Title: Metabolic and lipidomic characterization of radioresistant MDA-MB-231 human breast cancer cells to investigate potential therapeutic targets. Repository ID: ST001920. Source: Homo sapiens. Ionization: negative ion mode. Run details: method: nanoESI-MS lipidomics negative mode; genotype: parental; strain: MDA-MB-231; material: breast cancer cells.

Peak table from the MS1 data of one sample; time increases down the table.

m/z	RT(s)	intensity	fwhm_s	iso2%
805.8	110	2.9e3	3	-
569.2	110	2.7e3	3	-
774.7	110	2.5e3	2	-
863.6	110	6.3e3	3	-
595.3	110	4.9e3	6	-
836.5	110	4.1e3	4	-
613.2	110	3.8e3	3	-
762.4	110	2.9e3	8	-
568.9	110	2.9e3	7	-
777.4	110	2.4e3	6	-
1067.7	110	2.9e3	10	-
538.0	110	6.4e3	5	-
582.5	110	6.3e3	8	-
592.2	110	4.8e3	9	-
591.1	110	3.7e3	5	-
579.2	110	3.6e3	8	-
597.4	110	2.6e3	1	-
1065.3	110	2.5e3	10	-
534.3	111	5.5e3	2	-
886.5	111	5.5e3	2	-
578.1	111	4.5e3	5	-
747.3	111	3.5e3	2	-
577.2	111	3.1e3	8	-
613.9	111	3.0e3	3	-
600.0	111	2.6e3	10	-
789.4	111	5.1e3	6	-
588.2	111	4.4e3	2	-
610.4	111	6.1e3	4	-
612.2	111	4.1e3	1	-
864.6	111	3.5e3	3	-
776.6	111	3.4e3	9	-
633.2	111	3.4e3	6	-
837.6	111	2.6e3	5	-
722.4	111	2.4e3	9	-
538.8	111	6.2e3	5	-
580.4	111	4.0e3	8	-
759.0	111	3.4e3	1	-
883.6	111	3.3e3	5	-
834.4	111	2.9e3	7	-
750.7	111	2.4e3	4	-
747.6	111	6.6e3	4	-
596.3	111	5.1e3	3	-
809.6	111	3.0e3	1	-
618.1	111	2.9e3	9	-
598.2	111	2.7e3	1	-
617.1	111	3.3e3	9	-
634.0	111	3.2e3	5	-
806.7	111	3.2e3	2	-
614.4	111	2.9e3	6	-
609.9	111	5.9e3	10	-
512.1	111	3.0e3	6	-
583.8	111	5.4e3	1	-
549.2	111	3.2e3	10	-
533.6	111	3.0e3	2	-
812.5	111	2.6e3	8	-
787.8	112	6.3e3	3	-
718.6	112	4.2e3	9	-
557.4	112	3.8e3	1	-
888.6	112	3.0e3	3	-
775.5	112	2.4e3	2	-
818.5	112	4.4e3	9	-
1014.4	112	3.0e3	5	-
549.5	112	2.5e3	2	-
533.9	112	3.6e3	5	-
836.5	112	3.5e3	5	-
762.0	112	2.4e3	2	-
508.1	112	2.4e3	1	-
559.5	112	5.9e3	1	-
806.5	112	3.4e3	4	-
774.6	112	3.0e3	6	-
863.4	112	3.1e3	2	-
806.1	112	3.0e3	6	-
746.6	112	2.9e3	1	-
624.0	112	2.8e3	1	-
507.3	112	2.7e3	10	-
597.1	112	3.6e3	5	-
1065.0	112	2.8e3	7	-
832.2	112	2.6e3	7	-
1088.7	112	2.5e3	2	-
1039.7	112	2.5e3	6	-
557.1	113	4.8e3	8	-
540.2	113	4.3e3	8	-
616.3	113	4.1e3	2	-
590.4	113	4.1e3	4	-
512.1	113	3.4e3	5	-
626.2	113	3.0e3	6	-
834.3	113	2.9e3	5	-
913.6	113	2.5e3	3	-
862.6	113	2.5e3	11	-
568.2	113	6.0e3	7	-
888.6	113	3.7e3	6	-
773.7	113	2.7e3	7	-
864.5	113	2.6e3	3	-
811.2	113	2.5e3	1	-
1042.7	113	2.4e3	8	-
593.9	113	6.7e3	2	-
835.6	113	5.3e3	8	-
591.1	113	3.6e3	7	-
831.7	113	3.1e3	3	-
719.6	113	3.0e3	7	-
549.8	113	2.8e3	2	-
861.7	113	2.7e3	6	-
596.1	113	4.8e3	5	-
508.6	113	4.4e3	1	-
550.2	113	3.6e3	4	-
550.6	113	3.1e3	2	-
819.4	113	3.0e3	2	-
606.7	113	4.5e3	4	-
607.8	113	4.1e3	2	-
581.4	113	3.0e3	4	-
808.4	113	4.8e3	3	-
748.6	113	5.2e3	4	-
580.3	113	3.5e3	3	-
509.8	113	3.4e3	4	-
818.3	113	3.3e3	2	-
1064.5	113	3.2e3	2	-
590.1	114	3.8e3	3	-
591.7	114	2.7e3	1	-
805.6	114	3.6e3	3	-
595.8	114	3.4e3	3	-
576.1	114	3.0e3	2	-
775.6	114	2.7e3	3	-
887.6	114	6.8e3	6	-
748.6	114	4.8e3	4	-
613.0	114	4.6e3	12	-
789.7	114	3.6e3	2	-
577.8	114	3.2e3	1	-
598.0	114	2.9e3	3	-
567.2	114	4.7e3	2	-
783.8	114	3.5e3	7	-
1067.4	114	2.6e3	7	-
569.4	114	2.5e3	2	-
551.5	114	3.2e3	2	-
810.7	114	3.1e3	5	-
552.0	114	2.7e3	1	-
484.0	114	2.6e3	1	-
783.4	114	2.6e3	1	-
640.1	114	2.6e3	7	-
818.7	114	2.8e3	4	-
792.4	114	2.6e3	4	-
508.8	114	6.0e3	1	-
539.7	114	3.6e3	1	-
861.6	114	3.6e3	5	-
834.7	114	2.7e3	4	-
626.4	114	2.6e3	2	-
887.8	114	6.2e3	2	-
863.6	114	5.5e3	7	-
540.3	115	3.2e3	1	-
576.1	115	3.0e3	6	-
576.4	115	2.9e3	2	-
775.6	115	2.6e3	2	-
750.7	115	2.4e3	3	-
596.2	115	5.2e3	4	-
612.4	115	4.4e3	5	-
807.2	115	4.4e3	2	-
533.2	115	3.0e3	5	-
1039.7	115	2.9e3	2	-
600.1	115	2.5e3	7	-
758.3	115	5.1e3	9	-
886.6	115	5.1e3	8	-
611.3	115	4.9e3	4	-
556.6	115	3.6e3	3	-
560.7	115	6.7e3	2	-
747.6	115	6.6e3	5	-
508.8	115	4.9e3	1	-
790.6	115	3.9e3	3	-
557.9	115	3.4e3	3	-
510.6	115	3.3e3	5	-
577.7	115	3.0e3	1	-
512.4	115	2.4e3	2	-
538.5	115	5.3e3	2	-
842.3	115	3.0e3	2	-
835.7	115	4.2e3	2	-
507.0	115	3.7e3	3	-
806.6	115	2.9e3	3	-
551.5	115	2.6e3	1	-
1069.0	115	2.4e3	6	-
761.6	116	5.0e3	6	-
889.6	116	3.2e3	6	-
549.1	116	2.7e3	3	-
592.2	116	4.5e3	7	-
1040.7	116	2.9e3	7	-
747.7	116	5.5e3	2	-
718.6	116	4.8e3	3	-
762.0	116	3.9e3	5	-
819.5	116	3.0e3	6	-
863.7	116	5.9e3	4	-
773.5	116	2.8e3	3	-
777.5	116	2.5e3	5	-
589.3	116	3.7e3	2	-
630.5	116	2.5e3	3	-
593.6	116	4.3e3	1	-
790.4	117	4.9e3	4	-
883.7	117	2.6e3	3	-
805.9	117	2.4e3	3	-
836.5	117	2.9e3	3	-
838.2	117	2.5e3	3	-
607.1	117	5.2e3	3	-
567.5	117	4.4e3	3	-
635.0	117	2.4e3	10	-
785.0	117	4.2e3	4	-
595.7	117	2.9e3	1	-
1039.0	117	2.7e3	3	-
613.0	117	4.7e3	6	-
608.2	117	6.1e3	4	-
761.5	117	5.1e3	2	-
511.6	117	4.4e3	2	-
885.4	117	6.2e3	2	-
593.4	118	3.0e3	2	-
618.2	118	2.5e3	8	-
818.2	118	2.6e3	3	-
539.7	118	3.0e3	1	-
844.5	118	2.6e3	3	-
747.7	119	5.3e3	1	-
790.7	119	3.5e3	1	-
616.3	119	4.1e3	4	-
592.4	119	2.5e3	1	-
567.2	119	4.8e3	5	-
861.9	119	2.7e3	2	-
1066.7	119	2.6e3	6	-
